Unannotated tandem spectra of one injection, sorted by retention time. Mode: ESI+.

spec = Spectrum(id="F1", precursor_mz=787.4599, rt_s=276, mass=[89.063, 133.091, 177.119, 437.252, 481.279, 525.309, 784.448, 784.950, 785.451, 787.458], intensity=[483, 923, 377, 322, 324, 333, 935, 875, 487, 9999])

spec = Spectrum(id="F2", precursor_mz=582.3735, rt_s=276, mass=[87.047, 89.064, 102.071, 124.086, 133.091, 155.105, 177.119, 561.988, 562.319, 567.641], intensity=[1276, 8057, 2878, 3149, 9999, 1335, 3657, 1493, 1629, 1255])

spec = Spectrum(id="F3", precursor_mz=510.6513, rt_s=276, mass=[87.047, 89.063, 99.047, 111.049, 113.064, 133.091, 134.095, 137.064, 155.076, 177.119], intensity=[2186, 9999, 1036, 1606, 1022, 9940, 1002, 1554, 1800, 2973])

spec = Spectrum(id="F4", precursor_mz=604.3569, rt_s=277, mass=[89.064, 102.072, 124.085, 133.091, 144.082, 166.096, 177.119, 601.346, 602.340, 604.357], intensity=[774, 356, 296, 1866, 250, 203, 633, 269, 194, 9999])

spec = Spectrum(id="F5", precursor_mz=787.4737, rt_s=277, mass=[87.048, 89.063, 133.091, 177.119, 481.279, 525.309, 569.335, 784.451, 784.953, 785.453], intensity=[1145, 5654, 9999, 4674, 1702, 1397, 1222, 2657, 2426, 1539])

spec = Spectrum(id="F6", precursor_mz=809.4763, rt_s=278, mass=[89.064, 133.091, 177.119, 437.253, 481.281, 525.307, 806.464, 806.966, 807.469, 809.473], intensity=[521, 1061, 446, 338, 374, 412, 889, 829, 456, 9999])

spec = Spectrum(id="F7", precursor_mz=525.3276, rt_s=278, mass=[87.048, 89.064, 111.049, 113.064, 133.091, 134.094, 137.065, 155.076, 177.119, 481.282], intensity=[2224, 8774, 1194, 872, 9999, 895, 1374, 1067, 3122, 1083])

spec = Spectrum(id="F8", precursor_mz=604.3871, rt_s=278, mass=[80.058, 87.047, 89.063, 102.072, 124.086, 133.091, 146.099, 155.107, 177.118, 464.234], intensity=[1286, 883, 7024, 2551, 2242, 9999, 1052, 1000, 2978, 822])

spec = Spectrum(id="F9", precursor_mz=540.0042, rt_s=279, mass=[87.049, 89.064, 111.049, 133.091, 137.065, 155.076, 177.119, 437.253, 481.281, 525.309], intensity=[2126, 9999, 1340, 8861, 1784, 1232, 2632, 1579, 1909, 1846])

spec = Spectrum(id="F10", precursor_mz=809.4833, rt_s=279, mass=[87.048, 89.064, 133.092, 177.119, 525.310, 569.336, 806.468, 806.970, 807.469, 809.474], intensity=[365, 1427, 3222, 1256, 377, 355, 942, 856, 424, 9999])

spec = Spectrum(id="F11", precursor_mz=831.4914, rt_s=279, mass=[89.064, 133.092, 177.119, 481.282, 525.309, 569.336, 828.480, 828.982, 829.482, 831.489], intensity=[444, 1084, 424, 306, 370, 283, 706, 677, 436, 9999])

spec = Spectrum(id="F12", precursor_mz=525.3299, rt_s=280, mass=[87.048, 89.064, 113.063, 133.091, 137.065, 177.120, 437.253, 481.284, 523.313, 523.810], intensity=[2632, 9999, 1022, 8090, 2093, 2666, 1147, 925, 3225, 1354])

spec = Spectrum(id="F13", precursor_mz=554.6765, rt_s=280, mass=[87.049, 89.064, 133.091, 177.118, 305.169, 349.196, 393.224, 437.253, 481.280, 525.309], intensity=[1914, 8002, 9999, 3203, 1507, 1844, 1852, 2998, 3059, 3325])

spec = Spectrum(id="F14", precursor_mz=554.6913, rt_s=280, mass=[87.050, 89.066, 111.051, 133.094, 137.068, 177.123, 393.235, 437.262, 481.291, 525.319], intensity=[2822, 9999, 1528, 9892, 1383, 2937, 1280, 1661, 1863, 1769])

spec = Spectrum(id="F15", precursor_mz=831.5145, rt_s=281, mass=[87.049, 89.066, 133.094, 177.123, 525.320, 569.347, 828.495, 829.000, 829.496, 831.505], intensity=[384, 1330, 2927, 1310, 421, 360, 609, 804, 439, 9999])

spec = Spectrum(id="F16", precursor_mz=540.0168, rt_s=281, mass=[87.050, 89.066, 111.051, 113.067, 131.078, 133.094, 137.068, 155.079, 177.123, 525.319], intensity=[2827, 9999, 1587, 1077, 1290, 8964, 2373, 1215, 3894, 1473])

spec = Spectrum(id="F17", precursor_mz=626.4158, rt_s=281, mass=[89.066, 124.089, 133.094, 177.123, 541.042, 606.029, 606.365, 611.353, 623.070, 624.073], intensity=[6632, 1528, 9729, 3244, 1888, 3607, 2791, 3261, 9999, 1580])

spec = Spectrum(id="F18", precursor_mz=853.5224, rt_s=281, mass=[89.066, 133.094, 177.123, 481.291, 525.319, 569.350, 850.513, 851.014, 851.520, 853.520], intensity=[981, 1588, 789, 383, 379, 446, 680, 720, 391, 9999])

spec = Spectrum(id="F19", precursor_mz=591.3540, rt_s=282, mass=[343.187, 344.190, 345.193, 466.262, 467.268, 468.274, 525.320, 589.347, 589.681, 591.353], intensity=[9999, 2245, 297, 682, 627, 180, 114, 180, 149, 1991])

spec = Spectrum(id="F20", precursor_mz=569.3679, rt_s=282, mass=[87.050, 89.066, 111.051, 113.067, 133.094, 137.068, 177.123, 437.262, 481.292, 525.321], intensity=[2173, 8437, 1196, 1083, 9999, 1315, 3471, 1260, 1561, 1617])

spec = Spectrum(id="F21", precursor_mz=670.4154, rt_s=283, mass=[89.065, 102.074, 124.088, 133.094, 144.085, 166.099, 177.123, 221.152, 667.404, 670.415], intensity=[666, 266, 215, 1599, 416, 245, 832, 237, 352, 9999])

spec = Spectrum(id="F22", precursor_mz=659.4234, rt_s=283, mass=[89.065, 102.074, 124.089, 133.094, 144.086, 166.100, 177.124, 221.151, 635.384, 657.401], intensity=[6528, 1350, 932, 9999, 2727, 1307, 6142, 1798, 1546, 1166])

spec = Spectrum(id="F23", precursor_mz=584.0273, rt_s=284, mass=[87.048, 89.063, 133.091, 137.065, 155.075, 177.119, 437.248, 481.278, 525.304, 569.332], intensity=[1930, 8656, 9999, 1393, 1147, 3383, 1091, 1601, 1393, 1076])

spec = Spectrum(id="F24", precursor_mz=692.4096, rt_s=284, mass=[89.063, 133.090, 144.082, 166.095, 177.118, 221.146, 689.399, 689.900, 690.399, 692.410], intensity=[577, 1373, 485, 458, 641, 196, 304, 202, 174, 9999])

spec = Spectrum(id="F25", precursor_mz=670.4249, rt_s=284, mass=[80.059, 87.048, 89.063, 102.071, 124.084, 133.090, 146.099, 155.104, 177.118, 650.373], intensity=[918, 986, 5685, 2205, 2117, 9999, 1096, 1311, 4316, 986])

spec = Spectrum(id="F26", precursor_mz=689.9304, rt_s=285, mass=[87.047, 89.063, 102.071, 124.085, 133.090, 144.082, 155.105, 166.096, 177.118, 221.146], intensity=[1150, 6406, 1699, 2134, 9999, 1694, 1344, 1527, 5292, 1263])

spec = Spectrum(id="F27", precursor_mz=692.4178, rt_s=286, mass=[89.060, 102.068, 124.081, 133.086, 144.078, 146.095, 155.099, 166.090, 177.113, 188.105], intensity=[5246, 962, 1850, 9999, 1092, 915, 815, 1451, 3819, 829])

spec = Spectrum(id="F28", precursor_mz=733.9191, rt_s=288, mass=[87.042, 89.058, 102.066, 124.079, 133.083, 144.074, 166.086, 177.108, 188.098, 221.134], intensity=[1208, 5917, 1080, 884, 9999, 2208, 2252, 6274, 1078, 1948])

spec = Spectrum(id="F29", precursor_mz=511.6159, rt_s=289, mass=[73.027, 89.058, 102.065, 124.078, 133.083, 144.074, 166.086, 177.108, 221.133, 437.227], intensity=[1078, 7021, 2162, 2287, 9999, 2578, 1568, 5385, 1387, 1102])

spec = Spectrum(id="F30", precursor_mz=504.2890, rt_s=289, mass=[73.028, 80.053, 87.043, 89.058, 102.066, 124.078, 133.083, 144.073, 146.090, 177.108], intensity=[1913, 1327, 1282, 7177, 2541, 2649, 9999, 796, 807, 3701])

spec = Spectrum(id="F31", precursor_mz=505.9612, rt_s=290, mass=[73.027, 80.053, 87.043, 89.058, 102.065, 124.078, 133.083, 134.085, 146.090, 177.108], intensity=[3174, 1771, 1359, 9628, 3152, 2580, 9999, 566, 775, 3005])

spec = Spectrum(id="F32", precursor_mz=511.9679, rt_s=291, mass=[73.027, 80.053, 87.042, 89.058, 102.066, 124.078, 133.083, 144.074, 146.090, 177.107], intensity=[1226, 1182, 1482, 8476, 2658, 2717, 9999, 1221, 1263, 5322])

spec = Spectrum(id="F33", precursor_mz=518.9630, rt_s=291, mass=[73.027, 80.053, 87.043, 89.058, 102.065, 124.078, 133.082, 144.073, 155.095, 177.108], intensity=[1947, 1208, 1077, 7338, 3008, 2812, 9999, 905, 787, 3747])

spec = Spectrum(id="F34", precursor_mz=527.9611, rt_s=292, mass=[73.027, 80.053, 87.042, 89.057, 102.065, 124.077, 133.082, 144.073, 146.090, 177.107], intensity=[1712, 1341, 1489, 8495, 2829, 2683, 9999, 1514, 1218, 4904])

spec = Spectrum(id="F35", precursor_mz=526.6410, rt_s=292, mass=[73.026, 80.053, 87.042, 89.058, 102.065, 124.077, 133.082, 144.073, 177.107, 221.133], intensity=[1578, 1261, 1113, 7499, 2754, 2309, 9999, 1880, 4956, 1148])

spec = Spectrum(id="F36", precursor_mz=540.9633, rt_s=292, mass=[73.027, 89.058, 102.065, 124.077, 133.082, 144.073, 146.090, 166.085, 177.107, 221.133], intensity=[997, 6142, 2219, 2428, 9999, 2522, 1057, 1280, 4863, 1482])

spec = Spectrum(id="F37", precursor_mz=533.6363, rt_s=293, mass=[73.027, 80.053, 87.042, 89.058, 102.065, 124.077, 133.082, 146.090, 155.096, 177.107], intensity=[1941, 1306, 1133, 8046, 3361, 2759, 9999, 856, 856, 3808])

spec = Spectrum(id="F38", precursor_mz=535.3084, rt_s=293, mass=[73.027, 80.053, 87.042, 89.057, 102.065, 124.077, 133.082, 146.090, 155.095, 177.107], intensity=[2510, 1990, 1618, 9076, 3498, 2856, 9999, 1033, 782, 3208])

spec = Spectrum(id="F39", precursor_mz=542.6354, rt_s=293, mass=[73.027, 80.053, 87.042, 89.058, 102.065, 124.077, 133.082, 144.073, 177.107, 221.131], intensity=[1335, 1138, 1411, 8378, 2588, 2568, 9999, 2210, 4738, 1142])

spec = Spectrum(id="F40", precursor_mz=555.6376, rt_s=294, mass=[87.042, 89.058, 102.065, 124.077, 133.082, 144.073, 146.089, 166.086, 177.107, 221.131], intensity=[1135, 6533, 2118, 2224, 9999, 1958, 1423, 1583, 5580, 1050])

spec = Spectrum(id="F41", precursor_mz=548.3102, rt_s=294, mass=[73.027, 80.053, 87.042, 89.058, 102.065, 124.077, 133.082, 144.073, 146.090, 177.107], intensity=[1910, 1492, 1542, 7602, 3381, 2817, 9999, 821, 1124, 4314])

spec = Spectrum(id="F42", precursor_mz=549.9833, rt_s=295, mass=[73.027, 80.053, 87.042, 89.058, 102.065, 124.077, 133.082, 146.090, 155.095, 177.107], intensity=[2373, 1752, 1333, 8505, 3425, 3083, 9999, 1001, 1027, 3669])

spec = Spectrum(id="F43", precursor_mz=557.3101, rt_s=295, mass=[73.027, 89.058, 102.065, 124.077, 133.082, 144.072, 146.089, 166.085, 177.107, 221.132], intensity=[1162, 7802, 2666, 2181, 9999, 2005, 1267, 1075, 4333, 1203])

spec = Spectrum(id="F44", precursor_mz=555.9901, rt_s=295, mass=[80.052, 89.057, 102.065, 124.077, 133.082, 144.073, 146.089, 166.084, 177.107, 221.131], intensity=[1092, 7729, 2458, 2219, 9999, 2264, 1313, 1251, 4526, 1514])

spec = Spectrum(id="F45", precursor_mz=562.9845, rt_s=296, mass=[73.027, 80.052, 87.042, 89.058, 102.065, 124.077, 133.082, 146.090, 155.094, 177.107], intensity=[1473, 1549, 1564, 7533, 3366, 2976, 9999, 1089, 829, 4033])

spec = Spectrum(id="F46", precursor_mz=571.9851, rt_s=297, mass=[73.027, 89.058, 102.065, 124.077, 133.082, 144.073, 166.086, 177.107, 221.132, 569.959], intensity=[985, 6757, 2470, 2512, 9999, 2348, 1450, 5258, 1268, 1041])

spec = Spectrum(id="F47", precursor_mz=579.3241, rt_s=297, mass=[73.027, 80.052, 87.042, 89.058, 102.065, 124.077, 133.082, 146.089, 155.095, 177.107], intensity=[1340, 1434, 1334, 6938, 3169, 2929, 9999, 1104, 1065, 3840])

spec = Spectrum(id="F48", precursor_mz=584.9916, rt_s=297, mass=[89.057, 102.065, 124.077, 133.082, 144.073, 146.090, 155.095, 166.085, 177.107, 221.132], intensity=[6459, 2108, 2314, 9999, 2427, 1434, 1011, 1510, 4938, 1383])

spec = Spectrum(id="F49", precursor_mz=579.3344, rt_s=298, mass=[73.027, 80.053, 87.042, 89.058, 102.065, 124.078, 133.082, 146.089, 155.094, 177.107], intensity=[1509, 1450, 1116, 6122, 3623, 3193, 9999, 997, 1067, 3222])

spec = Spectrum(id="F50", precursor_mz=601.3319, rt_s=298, mass=[87.042, 89.058, 102.065, 124.077, 133.082, 144.073, 146.089, 166.086, 177.107, 221.133], intensity=[1006, 6845, 2272, 2844, 9999, 2334, 1284, 1406, 5424, 1434])

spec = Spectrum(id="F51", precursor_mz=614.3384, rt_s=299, mass=[89.058, 102.065, 124.077, 133.082, 144.073, 146.090, 166.086, 177.107, 188.098, 221.132], intensity=[5268, 1827, 2230, 9999, 2922, 1042, 2051, 5595, 1089, 1570])

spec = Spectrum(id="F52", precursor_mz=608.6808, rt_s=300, mass=[73.027, 80.053, 87.042, 89.057, 102.064, 124.077, 133.082, 146.089, 177.106, 180.096], intensity=[1432, 1382, 1376, 6987, 3188, 3061, 9999, 1244, 3750, 1461])

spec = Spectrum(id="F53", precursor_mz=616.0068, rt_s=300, mass=[87.042, 89.057, 102.064, 124.077, 133.082, 144.073, 146.089, 166.085, 177.107, 221.131], intensity=[1044, 6855, 2114, 2510, 9999, 2285, 1324, 1655, 5424, 1426])

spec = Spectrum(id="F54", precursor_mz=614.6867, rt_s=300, mass=[80.052, 89.057, 102.065, 124.077, 133.082, 144.072, 146.089, 166.085, 177.106, 221.131], intensity=[1034, 6313, 2124, 2268, 9999, 2435, 1345, 1496, 5082, 1527])

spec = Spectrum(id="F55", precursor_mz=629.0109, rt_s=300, mass=[89.057, 102.065, 124.077, 133.082, 144.072, 146.089, 166.085, 177.106, 188.097, 221.132], intensity=[5585, 1723, 2254, 9999, 2749, 1203, 2088, 5869, 1163, 1647])

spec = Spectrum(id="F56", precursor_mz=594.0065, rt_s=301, mass=[80.052, 87.043, 89.057, 102.065, 124.077, 133.082, 177.107, 343.155, 344.159, 591.296], intensity=[1872, 1827, 6523, 2922, 4226, 9999, 3354, 6904, 2246, 2013])

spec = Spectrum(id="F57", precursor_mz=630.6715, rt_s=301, mass=[87.040, 89.056, 102.063, 124.075, 133.079, 144.070, 146.087, 166.082, 177.104, 221.127], intensity=[1081, 6030, 2317, 2328, 9999, 1932, 1272, 1549, 5209, 1493])

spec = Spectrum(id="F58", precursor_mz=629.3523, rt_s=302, mass=[89.056, 102.063, 124.075, 133.079, 144.070, 146.087, 155.091, 166.082, 177.104, 221.127], intensity=[6635, 2008, 2920, 9999, 2021, 1359, 1119, 1644, 5351, 1286])

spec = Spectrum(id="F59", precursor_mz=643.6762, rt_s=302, mass=[89.056, 102.063, 124.075, 133.079, 144.070, 146.086, 155.091, 166.082, 177.103, 221.127], intensity=[5961, 2199, 2202, 9999, 2107, 1501, 965, 1623, 5551, 1658])

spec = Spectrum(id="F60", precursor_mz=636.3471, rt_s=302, mass=[73.026, 80.051, 87.040, 89.056, 102.063, 124.074, 133.079, 146.087, 155.091, 177.103], intensity=[1234, 1404, 1176, 7197, 3027, 3120, 9999, 1277, 1266, 4294])

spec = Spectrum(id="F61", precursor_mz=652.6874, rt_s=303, mass=[80.050, 87.040, 89.055, 102.062, 124.074, 133.078, 144.069, 146.085, 155.090, 177.102], intensity=[1120, 1214, 6396, 2654, 3276, 9999, 1125, 1460, 1160, 4506])

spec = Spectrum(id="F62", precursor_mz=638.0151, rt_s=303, mass=[73.025, 80.051, 87.040, 89.055, 102.062, 124.074, 133.078, 146.085, 155.090, 177.102], intensity=[1042, 1106, 1295, 6205, 2351, 2563, 9999, 1070, 1004, 3352])

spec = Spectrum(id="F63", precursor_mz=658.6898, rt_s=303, mass=[87.039, 89.055, 102.062, 124.074, 133.078, 144.069, 146.085, 166.080, 177.102, 221.125], intensity=[1058, 5805, 1985, 2199, 9999, 2275, 1189, 1715, 4907, 1429])

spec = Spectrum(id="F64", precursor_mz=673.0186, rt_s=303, mass=[89.055, 102.062, 124.073, 133.078, 144.069, 146.086, 166.081, 177.102, 188.092, 221.125], intensity=[5380, 1327, 1712, 9999, 3257, 1025, 2805, 5810, 1432, 1993])

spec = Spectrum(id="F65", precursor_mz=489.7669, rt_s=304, mass=[73.025, 80.051, 87.040, 89.055, 102.062, 124.074, 133.078, 146.085, 177.102, 261.094], intensity=[3491, 1664, 1976, 9926, 3217, 3479, 9999, 720, 3857, 966])

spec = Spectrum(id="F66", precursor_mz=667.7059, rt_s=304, mass=[73.026, 80.051, 87.040, 89.056, 102.063, 124.075, 133.080, 146.087, 155.092, 177.104], intensity=[1317, 1208, 1377, 6884, 2973, 2834, 9999, 1213, 1059, 4484])

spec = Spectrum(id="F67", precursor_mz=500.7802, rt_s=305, mass=[73.025, 80.051, 87.041, 89.056, 102.063, 124.075, 133.080, 177.104, 261.098, 262.102], intensity=[1029, 784, 558, 3884, 1437, 1348, 4108, 1357, 9999, 1164])

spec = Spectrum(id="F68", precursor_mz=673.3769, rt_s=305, mass=[87.041, 89.056, 102.063, 124.075, 133.080, 144.070, 146.087, 166.082, 177.104, 221.129], intensity=[1213, 6684, 2070, 2402, 9999, 2593, 1472, 2120, 5605, 1658])

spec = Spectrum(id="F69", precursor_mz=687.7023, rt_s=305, mass=[87.040, 89.056, 102.063, 124.075, 133.080, 144.070, 146.087, 166.082, 177.104, 221.128], intensity=[1020, 5512, 1872, 2289, 9999, 2473, 1479, 2287, 5561, 1579])

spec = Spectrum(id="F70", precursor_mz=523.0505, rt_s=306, mass=[73.027, 80.053, 87.042, 89.058, 102.065, 124.077, 133.082, 144.073, 146.090, 177.107], intensity=[2695, 1684, 1655, 7934, 3398, 3020, 9999, 834, 1241, 3940])

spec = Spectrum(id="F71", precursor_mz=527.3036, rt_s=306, mass=[73.027, 80.053, 87.042, 89.057, 102.065, 124.077, 133.082, 144.073, 177.107, 221.132], intensity=[2037, 1698, 1238, 7460, 3100, 2822, 9999, 1217, 4323, 1222])

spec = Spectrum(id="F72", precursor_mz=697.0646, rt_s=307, mass=[80.052, 87.042, 89.058, 102.065, 124.077, 133.082, 144.072, 146.090, 155.094, 177.107], intensity=[945, 1329, 5190, 2705, 3195, 9999, 926, 1203, 1503, 4426])

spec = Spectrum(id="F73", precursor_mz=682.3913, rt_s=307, mass=[80.052, 87.042, 89.057, 102.065, 124.077, 133.082, 144.073, 146.089, 155.094, 177.107], intensity=[1123, 1261, 5527, 2060, 3435, 9999, 1484, 975, 1019, 4199])

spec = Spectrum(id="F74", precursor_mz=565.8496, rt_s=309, mass=[73.031, 80.057, 87.047, 89.062, 102.071, 124.084, 133.089, 144.081, 146.098, 177.117], intensity=[1763, 1481, 1306, 7387, 3269, 3193, 9999, 1302, 1444, 4787])

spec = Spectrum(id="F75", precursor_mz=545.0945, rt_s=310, mass=[73.030, 80.057, 87.047, 89.062, 102.071, 124.083, 131.073, 133.089, 146.098, 177.116], intensity=[2469, 1692, 1247, 8891, 5000, 4062, 932, 9999, 1650, 4497])

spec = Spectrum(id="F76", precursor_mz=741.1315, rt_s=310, mass=[87.046, 89.063, 102.070, 124.084, 133.089, 144.080, 146.097, 155.103, 177.117, 221.144], intensity=[1038, 5502, 2395, 2408, 9999, 1011, 1219, 1020, 4650, 1103])

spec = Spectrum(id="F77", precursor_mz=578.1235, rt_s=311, mass=[73.032, 80.058, 87.048, 89.064, 102.072, 124.086, 133.092, 144.083, 146.100, 177.119], intensity=[2291, 1716, 1545, 8046, 3413, 3481, 9999, 958, 1405, 4028])

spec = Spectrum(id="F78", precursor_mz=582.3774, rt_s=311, mass=[73.032, 80.058, 87.048, 89.064, 102.072, 124.086, 133.092, 144.083, 146.100, 177.120], intensity=[1423, 1379, 1236, 6923, 3037, 3149, 9999, 1673, 1510, 4787])

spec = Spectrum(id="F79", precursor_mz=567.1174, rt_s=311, mass=[73.032, 80.059, 87.048, 89.064, 102.072, 124.086, 133.092, 146.100, 155.106, 177.119], intensity=[2104, 1631, 1279, 7934, 3730, 3344, 9999, 1424, 926, 4082])

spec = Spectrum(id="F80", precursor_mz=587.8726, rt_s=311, mass=[73.032, 80.058, 87.048, 89.064, 102.072, 124.086, 133.092, 177.120, 464.237, 465.243], intensity=[1828, 1600, 1512, 7592, 3642, 3335, 9999, 4084, 1903, 1587])

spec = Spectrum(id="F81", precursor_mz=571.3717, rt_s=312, mass=[73.032, 80.058, 87.048, 89.064, 102.072, 124.086, 133.092, 144.083, 146.100, 177.119], intensity=[1570, 1603, 1230, 7245, 3112, 3134, 9999, 1466, 1445, 4724])

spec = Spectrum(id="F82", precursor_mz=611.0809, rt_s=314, mass=[73.025, 80.050, 87.039, 89.054, 102.062, 124.073, 133.078, 146.085, 166.078, 177.101], intensity=[2107, 1765, 1723, 7880, 3693, 3527, 9999, 1521, 1094, 4106])

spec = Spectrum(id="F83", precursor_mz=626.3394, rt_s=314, mass=[87.039, 89.054, 102.061, 124.073, 133.078, 144.068, 146.085, 166.080, 177.101, 221.124], intensity=[1323, 6533, 2685, 3120, 9999, 1827, 1752, 1247, 5268, 1280])

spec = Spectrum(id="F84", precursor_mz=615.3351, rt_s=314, mass=[73.024, 87.039, 89.055, 102.062, 124.073, 133.078, 144.067, 146.085, 177.101, 221.124], intensity=[1258, 1340, 7280, 3276, 3149, 9999, 1601, 1883, 5336, 1235])

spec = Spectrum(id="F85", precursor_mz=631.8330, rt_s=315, mass=[73.024, 80.050, 87.039, 89.054, 102.061, 124.073, 133.078, 144.068, 146.085, 177.101], intensity=[1512, 1277, 1442, 6699, 3174, 3401, 9999, 1063, 1490, 4494])

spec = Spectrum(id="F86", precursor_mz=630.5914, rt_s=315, mass=[73.025, 80.050, 87.039, 89.055, 102.061, 124.073, 133.077, 144.068, 146.084, 177.101], intensity=[1500, 1329, 1395, 7192, 3305, 3403, 9999, 1105, 1463, 4194])

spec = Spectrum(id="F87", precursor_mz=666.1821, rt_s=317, mass=[73.032, 80.058, 87.048, 89.064, 102.072, 124.086, 133.092, 146.100, 155.106, 177.120], intensity=[1492, 1299, 1634, 6830, 3149, 3444, 9999, 1643, 1200, 4599])

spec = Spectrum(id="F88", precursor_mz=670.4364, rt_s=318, mass=[80.059, 87.048, 89.064, 102.073, 124.086, 133.092, 144.083, 146.100, 177.120, 221.148], intensity=[1216, 1306, 6459, 3051, 3318, 9999, 1484, 1852, 5317, 1445])

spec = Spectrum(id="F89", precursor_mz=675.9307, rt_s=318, mass=[73.032, 80.059, 87.048, 89.064, 102.072, 124.086, 133.092, 146.100, 155.106, 177.120], intensity=[1365, 1226, 1420, 6450, 3296, 3366, 9999, 1661, 1102, 4443])

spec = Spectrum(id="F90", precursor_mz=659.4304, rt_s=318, mass=[87.048, 89.064, 102.072, 124.086, 133.092, 144.084, 146.100, 155.106, 177.120, 221.149], intensity=[1131, 6694, 2590, 3332, 9999, 1191, 2046, 1153, 4450, 1144])

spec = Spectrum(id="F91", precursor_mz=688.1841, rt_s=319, mass=[73.031, 80.057, 87.047, 89.063, 102.071, 124.084, 133.090, 146.098, 155.103, 177.117], intensity=[1297, 1313, 1568, 6337, 3059, 3632, 9999, 1902, 1204, 4770])

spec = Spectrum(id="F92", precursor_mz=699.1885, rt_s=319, mass=[73.031, 87.047, 89.063, 102.071, 124.084, 133.090, 146.098, 155.103, 177.117, 221.144], intensity=[1164, 1257, 5829, 2912, 3176, 9999, 1805, 1211, 4672, 1100])

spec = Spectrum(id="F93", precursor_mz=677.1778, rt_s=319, mass=[73.031, 80.057, 87.047, 89.063, 102.071, 124.084, 133.090, 146.098, 155.103, 177.117], intensity=[1116, 1271, 1590, 6606, 3645, 3366, 9999, 1940, 1415, 4663])

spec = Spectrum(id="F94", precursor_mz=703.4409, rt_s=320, mass=[87.047, 89.062, 102.070, 124.084, 133.089, 144.081, 146.098, 155.103, 177.117, 221.144], intensity=[1300, 6030, 2595, 3230, 9999, 1350, 1780, 1204, 5004, 1367])

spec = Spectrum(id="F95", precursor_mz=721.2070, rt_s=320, mass=[80.058, 87.047, 89.063, 102.071, 124.085, 133.090, 146.098, 155.104, 177.118, 221.145], intensity=[1084, 1390, 5615, 2722, 3308, 9999, 1820, 1297, 4746, 1163])

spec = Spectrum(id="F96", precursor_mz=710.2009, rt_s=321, mass=[73.031, 80.057, 87.047, 89.063, 102.071, 124.085, 133.090, 146.098, 155.104, 177.118], intensity=[1015, 1263, 1295, 5605, 3349, 3576, 9999, 1941, 1390, 4541])

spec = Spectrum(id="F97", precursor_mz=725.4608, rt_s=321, mass=[87.047, 89.063, 102.071, 124.085, 133.090, 144.081, 146.098, 155.104, 177.118, 221.145], intensity=[1301, 5839, 2534, 3213, 9999, 1339, 1791, 1265, 5219, 1368])

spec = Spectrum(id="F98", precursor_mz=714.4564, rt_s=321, mass=[87.047, 89.063, 102.071, 124.085, 133.090, 144.081, 146.098, 155.104, 177.118, 221.145], intensity=[1373, 5541, 2854, 3203, 9999, 1294, 1767, 1479, 4858, 1373])

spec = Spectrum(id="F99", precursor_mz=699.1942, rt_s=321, mass=[73.031, 80.057, 87.047, 89.063, 102.071, 124.085, 133.090, 146.099, 155.104, 177.118], intensity=[1293, 1295, 1527, 6503, 3554, 4138, 9999, 2052, 1449, 4724])

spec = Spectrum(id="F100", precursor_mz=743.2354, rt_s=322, mass=[80.059, 87.049, 89.065, 102.073, 124.087, 133.093, 146.101, 155.107, 177.121, 221.149], intensity=[1127, 1443, 5971, 2873, 3589, 9999, 1913, 1278, 4570, 1074])

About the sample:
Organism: Homo sapiens
Mass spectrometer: maXis
Study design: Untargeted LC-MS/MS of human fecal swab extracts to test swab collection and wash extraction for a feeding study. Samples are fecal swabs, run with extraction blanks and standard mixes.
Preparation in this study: Dry fecal swabs extracted with 90% ethanol, resuspended in 50% methanol; internal standards sulfonamides; C18 reverse-phase UHPLC, Bruker maXis Impact HD, positive ESI.
Method: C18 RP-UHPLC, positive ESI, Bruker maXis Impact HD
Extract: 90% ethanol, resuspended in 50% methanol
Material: feces (swab extract)
Dataset: feeding study
Repository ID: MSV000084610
